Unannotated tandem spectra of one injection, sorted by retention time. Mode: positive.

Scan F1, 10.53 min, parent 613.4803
(179.0879,16)|(353.2039,14)|(355.2158,386)|(356.2192,90)|(357.2316,238)
(358.2360,70)|(359.2289,21)|(610.4473,32)|(611.4622,475)|(613.4799,1000)

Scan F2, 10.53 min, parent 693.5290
(124.0209,15)|(126.0142,11)|(152.0471,11)|(317.2385,10)|(411.2654,30)
(412.2690,11)|(438.2984,22)|(630.5412,38)|(631.5444,20)|(651.4753,10)
(690.5630,9)|(691.4587,13)|(691.5063,16)|(693.5300,1000)

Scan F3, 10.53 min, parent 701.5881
(83.0554,328)|(97.0732,594)|(123.0929,248)|(147.0947,428)|(161.1123,343)
(175.1291,327)|(203.1615,238)|(255.1973,659)|(311.2638,456)|(355.2189,919)
(409.3759,468)|(639.4949,1000)|(640.4998,472)|(699.5192,693)

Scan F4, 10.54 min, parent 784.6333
(184.0551,125)|(259.2291,195)|(276.2572,1000)|(277.2588,161)|(294.2699,166)
(328.3156,121)|(424.3785,101)|(586.5498,265)|(587.5570,156)|(588.5655,107)
(604.5652,122)|(766.6307,111)|(781.5916,99)|(784.6343,90)

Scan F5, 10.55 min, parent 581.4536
(109.0749,10)|(282.2689,24)|(296.3242,12)|(323.1860,17)|(325.2040,198)
(326.2096,21)|(327.2159,19)|(537.4608,12)|(578.4301,14)|(578.5820,10)
(578.6502,15)|(579.3574,10)|(579.4405,165)|(581.4529,1000)

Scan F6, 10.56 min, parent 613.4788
(340.3078,22)|(341.2003,17)|(355.2162,155)|(357.2313,232)|(358.2347,56)
(359.2218,29)|(592.5977,14)|(610.4692,34)|(611.4629,442)|(613.4799,1000)

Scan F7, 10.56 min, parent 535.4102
(95.0219,25)|(107.0596,44)|(149.0755,28)|(252.2567,26)|(264.2561,385)
(265.2572,50)|(282.2666,142)|(283.2682,24)|(299.2966,26)|(307.1908,115)
(532.4886,30)|(533.4172,43)|(533.4522,29)|(535.4113,1000)

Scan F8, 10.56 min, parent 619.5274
(331.9443,33)|(363.2782,378)|(364.2831,112)|(393.9691,60)|(413.9723,55)
(415.9671,39)|(455.9824,47)|(475.9888,56)|(477.9825,110)|(540.0014,298)
(541.0024,51)|(558.0137,83)|(616.4857,69)|(619.5259,1000)

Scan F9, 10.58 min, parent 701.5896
(83.0566,362)|(97.0743,955)|(147.0950,583)|(149.1103,406)|(161.1121,345)
(201.1454,350)|(203.1615,585)|(215.1632,338)|(255.1968,1000)|(311.2622,939)
(357.2312,642)|(409.3758,813)|(641.5110,806)|(642.5151,366)

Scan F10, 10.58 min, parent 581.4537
(109.0745,15)|(121.0785,19)|(282.2617,14)|(323.1859,18)|(324.1889,22)
(325.2045,182)|(326.2029,40)|(327.2213,19)|(578.4222,18)|(578.6583,38)
(579.2714,17)|(579.3489,16)|(579.4410,176)|(581.4529,1000)

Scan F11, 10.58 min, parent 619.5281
(363.2782,459)|(364.2854,100)|(393.9649,74)|(413.9683,49)|(415.9631,49)
(455.9924,41)|(475.9888,68)|(477.9874,90)|(540.0048,333)|(558.0156,114)
(563.4435,42)|(616.4829,47)|(617.5084,76)|(619.5266,1000)

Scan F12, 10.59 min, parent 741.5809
(184.0549,329)|(221.0996,25)|(315.1823,401)|(316.1883,94)|(331.1790,32)
(333.1938,203)|(334.1988,48)|(695.4937,38)|(723.5663,77)|(724.5836,31)
(738.5654,50)|(738.6565,24)|(739.5684,67)|(741.5813,1000)

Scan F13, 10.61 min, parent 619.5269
(331.9465,40)|(363.2801,402)|(364.2836,84)|(393.9658,49)|(415.9579,34)
(455.9915,60)|(475.9909,94)|(477.9846,160)|(540.0034,335)|(541.0052,34)
(558.0131,119)|(616.4958,84)|(617.4990,75)|(619.5280,1000)

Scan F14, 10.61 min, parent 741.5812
(184.0543,203)|(315.1826,385)|(316.1866,98)|(333.1946,154)|(334.1992,33)
(369.3420,28)|(460.2189,38)|(695.5030,34)|(723.5728,50)|(724.5720,40)
(738.5490,33)|(738.6177,27)|(739.5670,61)|(741.5812,1000)

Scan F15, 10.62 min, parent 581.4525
(186.0466,37)|(282.2690,34)|(301.2042,42)|(323.1877,99)|(324.3497,35)
(325.2040,221)|(326.2068,36)|(327.2182,43)|(578.4906,40)|(578.5889,33)
(578.6629,58)|(579.3466,45)|(579.4469,587)|(581.4525,1000)

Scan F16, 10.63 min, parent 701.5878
(83.0566,527)|(97.0736,920)|(135.0929,372)|(147.0951,627)|(149.1102,430)
(159.0970,472)|(161.1120,671)|(163.1271,369)|(201.1454,414)|(203.1617,377)
(229.1806,414)|(255.1971,945)|(311.2642,946)|(409.3766,1000)

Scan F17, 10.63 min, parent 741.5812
(184.0547,196)|(315.1819,413)|(316.1855,66)|(317.1906,26)|(331.1777,33)
(333.1945,155)|(334.1985,60)|(460.2180,29)|(723.5685,63)|(724.5740,42)
(738.5466,36)|(738.6432,24)|(739.5663,82)|(741.5810,1000)

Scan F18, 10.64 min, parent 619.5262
(331.9406,50)|(363.2770,371)|(364.2797,97)|(373.9629,47)|(393.9637,100)
(415.9613,56)|(455.9762,134)|(475.9901,186)|(477.9923,207)|(540.0014,565)
(558.0168,185)|(616.4905,144)|(617.4814,97)|(619.5246,1000)

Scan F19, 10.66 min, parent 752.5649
(121.0761,45)|(129.0305,40)|(133.0797,47)|(203.1615,112)|(294.3048,62)
(307.2922,76)|(361.2661,761)|(362.2688,123)|(363.2728,42)|(392.2877,180)
(469.3102,74)|(611.5417,52)|(612.5460,54)|(752.5755,1000)

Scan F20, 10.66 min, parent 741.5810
(147.0949,29)|(163.9888,36)|(184.0547,191)|(315.1830,369)|(316.1865,126)
(331.1789,26)|(333.1962,185)|(334.1995,38)|(695.4881,25)|(723.5665,60)
(724.5801,38)|(738.5494,28)|(739.5660,76)|(741.5820,1000)

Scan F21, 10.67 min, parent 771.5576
(120.9416,268)|(163.9885,632)|(183.0441,153)|(184.0549,243)|(261.0961,545)
(463.2170,236)|(591.4389,189)|(633.5210,398)|(669.4861,660)|(670.4904,255)
(731.5024,1000)|(732.5018,367)|(769.6307,289)|(771.5572,736)

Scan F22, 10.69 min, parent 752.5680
(81.0396,25)|(105.0432,23)|(133.0798,32)|(203.1615,47)|(294.3054,39)
(307.2905,60)|(361.2653,476)|(362.2686,119)|(392.2846,129)|(469.3084,59)
(611.5369,30)|(694.5480,25)|(749.5914,23)|(752.5767,1000)

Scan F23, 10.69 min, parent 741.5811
(163.9879,30)|(184.0543,192)|(315.1831,380)|(316.1864,90)|(331.1755,35)
(333.1951,168)|(695.4996,29)|(723.5757,47)|(724.5822,53)|(738.5480,41)
(738.6054,36)|(738.6517,22)|(739.5594,120)|(741.5820,1000)

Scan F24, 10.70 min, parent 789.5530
(207.0847,24)|(235.0793,23)|(279.0739,140)|(297.0869,81)|(353.1522,20)
(617.4003,53)|(677.4254,31)|(678.4329,20)|(729.5269,81)|(730.5412,48)
(731.5173,20)|(786.5888,147)|(787.6075,115)|(789.5515,1000)

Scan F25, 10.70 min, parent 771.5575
(120.9414,300)|(163.9879,532)|(183.0444,469)|(184.0539,341)|(261.0962,483)
(307.2892,282)|(463.2216,229)|(591.4371,252)|(633.5223,330)|(669.4863,374)
(731.5017,1000)|(732.5081,320)|(769.6273,276)|(771.5565,873)

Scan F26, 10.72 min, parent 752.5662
(129.0302,63)|(203.1633,65)|(294.3046,62)|(307.2864,45)|(361.2650,626)
(362.2716,145)|(363.2740,39)|(392.2853,185)|(393.2873,42)|(469.3103,79)
(611.5366,66)|(694.5453,110)|(695.5532,40)|(752.5758,1000)

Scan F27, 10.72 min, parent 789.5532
(184.0536,26)|(207.0832,25)|(235.0819,21)|(279.0760,141)|(280.0795,35)
(297.0865,85)|(353.1501,21)|(617.4019,37)|(677.4245,61)|(729.5303,125)
(730.5368,42)|(786.5977,146)|(787.6035,109)|(789.5520,1000)

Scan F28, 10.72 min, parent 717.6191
(108.0218,304)|(325.2655,50)|(334.3030,43)|(352.3126,1000)|(353.3164,308)
(354.3194,38)|(369.3461,34)|(398.3051,87)|(416.3124,882)|(417.3164,225)
(418.3130,69)|(714.5389,66)|(715.0204,46)|(715.5568,74)

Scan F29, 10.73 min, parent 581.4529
(263.1093,7)|(281.2825,9)|(282.2691,14)|(299.2869,7)|(323.1820,22)
(325.2003,22)|(326.2119,7)|(329.2054,8)|(393.2279,7)|(578.5864,8)
(578.6589,20)|(579.3384,12)|(579.4365,96)|(581.4518,1000)

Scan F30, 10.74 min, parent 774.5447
(120.9407,257)|(163.9882,612)|(183.0439,381)|(307.2888,213)|(591.4427,305)
(592.4404,183)|(611.5396,157)|(633.5236,397)|(634.5291,194)|(731.5012,1000)
(732.5034,424)|(771.5568,637)|(772.5615,404)|(774.5438,917)

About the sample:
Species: Sarcophyton glaucum
Instrument: maXis
Study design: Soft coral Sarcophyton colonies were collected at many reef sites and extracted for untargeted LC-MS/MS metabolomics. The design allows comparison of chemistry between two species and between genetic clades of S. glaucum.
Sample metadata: latitude and longitude as deposited: 7.26 N, 134.52 E; material: soft coral tissue, dried; genotype: clade F; extract: dichloromethane-methanol (1:1); method: C18 reverse phase, ESI positive, maXis
Study: Sarcophyton coral samples from Palau
MassIVE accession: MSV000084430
